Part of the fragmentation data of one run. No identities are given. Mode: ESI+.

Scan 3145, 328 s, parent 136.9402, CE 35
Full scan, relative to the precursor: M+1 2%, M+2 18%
mass/charge    Intensity %
=============================
52.035         44
55.999         47
91.055         100
119.036        58

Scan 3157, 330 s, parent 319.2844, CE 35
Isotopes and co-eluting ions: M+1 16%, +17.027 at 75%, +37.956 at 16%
mass/charge    Intensity %
=============================
59.049         25
65.898         16
112.896        100
120.064        17
149.978        17
149.993        22
150.001        24
197.245        16
202.047        20
216.257        16

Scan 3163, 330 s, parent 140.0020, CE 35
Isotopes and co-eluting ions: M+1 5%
mass/charge    Intensity %
=============================
52.633         66
52.850         59
56.052         59
61.776         61
66.484         58
69.034         83
88.686         68
98.985         100
114.231        69

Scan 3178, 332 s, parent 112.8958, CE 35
mass/charge    Intensity %
=============================
59.978         45
87.015         48
112.896        100

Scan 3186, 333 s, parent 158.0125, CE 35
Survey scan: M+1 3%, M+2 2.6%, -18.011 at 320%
mass/charge    Intensity %
=============================
58.065         87
70.065         100
120.848        24
121.982        30

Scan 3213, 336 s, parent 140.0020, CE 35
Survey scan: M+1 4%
mass/charge    Intensity %
=============================
69.034         28
81.037         23
91.622         21
98.984         100
112.591        25

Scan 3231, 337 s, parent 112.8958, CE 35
mass/charge    Intensity %
=============================
50.963         45
56.904         46
112.896        100

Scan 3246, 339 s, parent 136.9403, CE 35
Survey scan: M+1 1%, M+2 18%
mass/charge    Intensity %
=============================
50.987         60
81.070         100
110.051        62
119.036        73
121.014        53

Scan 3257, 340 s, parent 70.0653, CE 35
mass/charge    Intensity %
=============================
56.096         23
58.821         27
61.573         26
61.949         22
70.065         100

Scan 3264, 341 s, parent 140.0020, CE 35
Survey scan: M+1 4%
mass/charge    Intensity %
=============================
54.127         70
55.328         57
56.158         50
69.034         68
98.984         100

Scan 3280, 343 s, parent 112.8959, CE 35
mass/charge    Intensity %
=============================
53.241         51
55.518         58
55.797         55
58.081         56
58.861         60
65.187         55
65.608         70
67.447         45
73.497         55
98.202         47
98.360         51
99.152         56
100.612        64
112.896        100

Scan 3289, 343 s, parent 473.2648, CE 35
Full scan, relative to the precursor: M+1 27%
mass/charge    Intensity %
=============================
59.061         100
93.895         6
112.896        20
114.894        7
145.940        6
174.918        5
220.241        6
294.107        6
336.415        6
400.413        6

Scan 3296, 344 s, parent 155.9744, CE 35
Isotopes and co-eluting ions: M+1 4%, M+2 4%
mass/charge    Intensity %
=============================
59.061         46
83.875         31
111.019        36
114.092        100
135.943        32

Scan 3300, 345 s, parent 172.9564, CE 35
mass/charge    Intensity %
=============================
55.878         100
60.889         84
64.382         85
79.963         92
90.904         80
138.686        72
162.254        78

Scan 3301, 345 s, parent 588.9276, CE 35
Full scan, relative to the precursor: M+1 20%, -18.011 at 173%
mass/charge    Intensity %
=============================
86.985         56
93.121         52
112.896        100
114.894        63
181.064        54
260.097        48
288.220        45
305.018        58
366.854        56
408.205        48
491.071        52
492.130        56
528.449        47

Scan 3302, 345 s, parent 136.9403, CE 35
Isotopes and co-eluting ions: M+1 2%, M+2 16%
mass/charge    Intensity %
=============================
67.938         75
81.070         100
115.080        78

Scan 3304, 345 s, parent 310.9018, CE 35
mass/charge    Intensity %
=============================
53.004         100
92.078         84
186.182        82
245.756        86

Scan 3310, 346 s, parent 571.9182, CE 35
mass/charge    Intensity %
=============================
68.898         37
85.007         41
112.896        100
114.893        53
147.082        39
149.885        34
149.977        62
149.992        66
150.000        60
150.007        43
167.013        35
254.877        38
307.070        38
561.746        41

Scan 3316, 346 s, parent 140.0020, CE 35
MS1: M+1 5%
mass/charge    Intensity %
=============================
62.907         100
73.073         83
76.078         81
96.998         86
114.902        81

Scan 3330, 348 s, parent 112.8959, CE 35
mass/charge    Intensity %
=============================
53.098         26
78.647         36
111.319        31
112.896        100

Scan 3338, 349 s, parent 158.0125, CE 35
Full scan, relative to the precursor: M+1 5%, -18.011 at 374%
mass/charge    Intensity %
=============================
58.065         100
81.081         45
83.073         47
96.077         47

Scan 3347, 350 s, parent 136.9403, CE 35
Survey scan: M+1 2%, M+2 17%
mass/charge    Intensity %
=============================
69.903         95
74.901         97
96.095         100
127.001        92

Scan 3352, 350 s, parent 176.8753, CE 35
mass/charge    Intensity %
=============================
118.087        63
131.123        44
166.925        43
176.876        100

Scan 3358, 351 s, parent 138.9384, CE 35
mass/charge    Intensity %
=============================
62.022         73
69.034         96
93.045         100
113.882        74

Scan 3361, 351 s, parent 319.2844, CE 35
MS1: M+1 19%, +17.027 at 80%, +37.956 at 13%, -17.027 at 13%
mass/charge    Intensity %
=============================
94.930         41
112.896        100
149.969        28
149.977        40
149.992        31
150.000        33
246.810        27
258.794        27
281.820        26
311.844        27

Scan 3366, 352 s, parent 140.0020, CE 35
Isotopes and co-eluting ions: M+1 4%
mass/charge    Intensity %
=============================
60.944         95
69.034         99
81.045         100
91.970         85
99.930         96

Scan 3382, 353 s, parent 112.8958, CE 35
mass/charge    Intensity %
=============================
60.038         52
70.881         55
96.858         57
112.896        100

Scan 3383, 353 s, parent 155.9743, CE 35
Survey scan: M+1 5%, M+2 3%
mass/charge    Intensity %
=============================
52.896         32
69.989         29
70.087         30
114.092        100

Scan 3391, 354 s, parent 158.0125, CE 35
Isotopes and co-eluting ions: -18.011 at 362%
mass/charge    Intensity %
=============================
70.066         100
82.053         53
111.056        69
149.001        52

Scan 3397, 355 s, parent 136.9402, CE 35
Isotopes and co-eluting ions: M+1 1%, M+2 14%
mass/charge    Intensity %
=============================
94.040         41
96.881         30
110.035        95
119.036        100
121.102        38

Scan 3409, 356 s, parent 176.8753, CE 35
mass/charge    Intensity %
=============================
50.919         56
118.087        78
121.165        61
167.075        66
169.960        67
176.876        100

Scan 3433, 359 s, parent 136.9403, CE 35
mass/charge    Intensity %
=============================
50.921         46
81.070         56
119.036        100

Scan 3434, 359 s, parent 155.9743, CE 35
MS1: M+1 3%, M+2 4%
mass/charge    Intensity %
=============================
86.140         33
110.072        35
114.092        100
119.167        35
140.678        32

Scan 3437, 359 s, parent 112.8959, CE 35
mass/charge    Intensity %
=============================
58.064         86
58.952         95
65.230         73
67.391         80
78.247         76
89.183         80
101.437        98
109.450        100

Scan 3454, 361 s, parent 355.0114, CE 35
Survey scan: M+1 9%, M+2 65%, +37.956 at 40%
mass/charge    Intensity %
=============================
52.046         18
98.084         21
103.076        22
143.082        36
160.061        42
177.033        32
207.999        63
209.982        18
224.081        17
247.094        23
286.042        19
294.990        30
309.007        21
355.012        100

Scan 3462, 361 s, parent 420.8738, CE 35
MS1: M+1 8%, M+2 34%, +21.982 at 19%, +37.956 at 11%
mass/charge    Intensity %
=============================
77.968         81
133.868        69
210.050        74
274.138        73
279.116        83
291.900        100
321.204        87
355.865        86
409.434        85

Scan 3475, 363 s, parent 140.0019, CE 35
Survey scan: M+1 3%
mass/charge    Intensity %
=============================
53.511         59
59.801         62
66.926         64
68.564         71
69.034         100

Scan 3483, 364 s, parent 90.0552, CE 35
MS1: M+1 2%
mass/charge    Intensity %
=============================
72.081         91
90.055         100

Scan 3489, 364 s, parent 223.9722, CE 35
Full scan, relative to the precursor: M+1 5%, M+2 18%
mass/charge    Intensity %
=============================
75.077         41
76.090         40
99.979         50
158.822        43
159.848        45
197.171        56
223.973        100

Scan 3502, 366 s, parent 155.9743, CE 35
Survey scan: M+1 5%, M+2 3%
mass/charge    Intensity %
=============================
87.074         31
110.072        99
113.859        37
114.092        100

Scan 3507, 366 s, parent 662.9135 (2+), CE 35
mass/charge    Intensity %
=============================
70.065         4
84.081         5
86.097         32
129.103        6
147.113        3
199.181        12
227.176        6
244.166        3
258.109        5
300.156        4
301.188        4
614.389        3
662.917        100
742.485        3

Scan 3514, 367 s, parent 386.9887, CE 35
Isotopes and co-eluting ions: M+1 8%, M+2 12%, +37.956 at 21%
mass/charge    Intensity %
=============================
82.883         87
140.977        94
149.973        97
185.148        100
209.135        91
243.772        92
361.405        100

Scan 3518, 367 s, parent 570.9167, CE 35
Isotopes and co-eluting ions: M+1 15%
mass/charge    Intensity %
=============================
114.139        95
208.088        89
258.985        88
490.286        89
532.168        100
550.732        87

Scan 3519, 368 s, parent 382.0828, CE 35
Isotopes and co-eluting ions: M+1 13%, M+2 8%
mass/charge    Intensity %
=============================
52.912         9
70.065         21
73.097         10
78.869         9
110.072        27
128.025        9
212.843        14
247.273        9
285.805        10
333.069        10
349.719        11
364.162        14
367.291        10
382.085        100

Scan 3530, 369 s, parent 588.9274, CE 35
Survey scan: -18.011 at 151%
mass/charge    Intensity %
=============================
53.927         41
72.878         46
117.077        55
246.918        78
268.958        52
409.041        65
426.992        100

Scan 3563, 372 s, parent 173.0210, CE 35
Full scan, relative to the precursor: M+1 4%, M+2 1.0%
mass/charge    Intensity %
=============================
57.034         3
70.066         40
75.044         2
98.985         100

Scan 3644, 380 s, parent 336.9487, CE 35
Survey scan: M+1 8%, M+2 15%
mass/charge    Intensity %
=============================
57.070         23
59.049         76
71.086         24
85.102         27
94.120         20
103.076        57
112.051        20
156.886        54
174.896        48
242.148        25
293.905        23
336.950        100

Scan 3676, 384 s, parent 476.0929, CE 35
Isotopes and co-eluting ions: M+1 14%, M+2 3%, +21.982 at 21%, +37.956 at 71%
mass/charge    Intensity %
=============================
59.061         2
62.060         32
64.017         2
90.902         2
121.152        2
166.149        2
173.022        5
198.053        28
216.064        100
303.160        2
359.341        2

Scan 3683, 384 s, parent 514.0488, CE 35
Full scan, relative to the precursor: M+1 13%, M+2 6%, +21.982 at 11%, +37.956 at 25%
mass/charge    Intensity %
=============================
66.954         2
75.005         2
166.882        2
192.967        2
200.166        2
210.977        7
254.020        100
298.994        6
382.914        2
497.720        2

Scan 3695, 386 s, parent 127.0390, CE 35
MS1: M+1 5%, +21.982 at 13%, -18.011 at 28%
mass/charge    Intensity %
=============================
57.184         35
83.485         36
84.081         100
85.298         39
91.790         41
95.220         38
95.454         40
120.674        40

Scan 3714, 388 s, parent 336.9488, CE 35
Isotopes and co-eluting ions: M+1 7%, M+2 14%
mass/charge    Intensity %
=============================
57.070         42
59.049         72
67.940         30
85.102         34
103.076        84
146.996        29
156.886        62
174.897        50
208.264        31
209.038        28
266.746        29
297.928        30
311.794        30
336.950        100

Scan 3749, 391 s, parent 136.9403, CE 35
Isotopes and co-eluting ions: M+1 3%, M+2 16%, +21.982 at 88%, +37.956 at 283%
mass/charge    Intensity %
=============================
68.906         48
70.103         47
81.070         66
95.086         59
119.036        100

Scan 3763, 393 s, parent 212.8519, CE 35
mass/charge    Intensity %
=============================
53.537         22
69.253         21
94.930         30
126.396        20
173.548        78
173.553        27
182.826        26
212.853        100

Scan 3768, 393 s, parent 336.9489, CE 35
mass/charge    Intensity %
=============================
57.070         77
59.049         100
67.094         33
71.086         67
103.076        71
117.135        32
156.886        36
224.749        37
314.122        44
336.950        48

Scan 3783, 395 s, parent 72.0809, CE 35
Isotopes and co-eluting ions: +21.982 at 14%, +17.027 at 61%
mass/charge    Intensity %
=============================
64.957         7
72.081         100

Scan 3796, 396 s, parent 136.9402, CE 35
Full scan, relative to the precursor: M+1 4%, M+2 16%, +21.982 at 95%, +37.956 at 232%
mass/charge    Intensity %
=============================
51.995         97
76.058         92
92.025         91
96.900         100
118.073        97

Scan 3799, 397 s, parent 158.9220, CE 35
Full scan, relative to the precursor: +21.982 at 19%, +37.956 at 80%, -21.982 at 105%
mass/charge    Intensity %
=============================
50.618         72
69.292         93
72.060         100
72.081         89
89.260         97
112.774        78
132.974        78

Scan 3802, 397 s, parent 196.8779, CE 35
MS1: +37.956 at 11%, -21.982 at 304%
mass/charge    Intensity %
=============================
56.553         34
66.981         38
76.797         38
86.759         39
92.651         36
95.849         40
98.551         42
105.713        39
129.003        45
156.246        44
196.878        100

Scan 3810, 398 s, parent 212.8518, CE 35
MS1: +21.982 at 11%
mass/charge    Intensity %
=============================
63.977         17
66.049         17
94.930         19
150.043        17
198.837        20
209.109        17
212.852        100

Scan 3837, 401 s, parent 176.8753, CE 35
mass/charge    Intensity %
=============================
88.032         41
94.988         39
132.890        44
143.828        38
149.990        49
150.001        44
150.010        38
162.020        49
176.876        100

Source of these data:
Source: Vibrio cholerae
MS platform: Thermo Fusion Orbitrap
Method: hilic pos
Material: bacterial cells
Strain: N16961 background
Sample: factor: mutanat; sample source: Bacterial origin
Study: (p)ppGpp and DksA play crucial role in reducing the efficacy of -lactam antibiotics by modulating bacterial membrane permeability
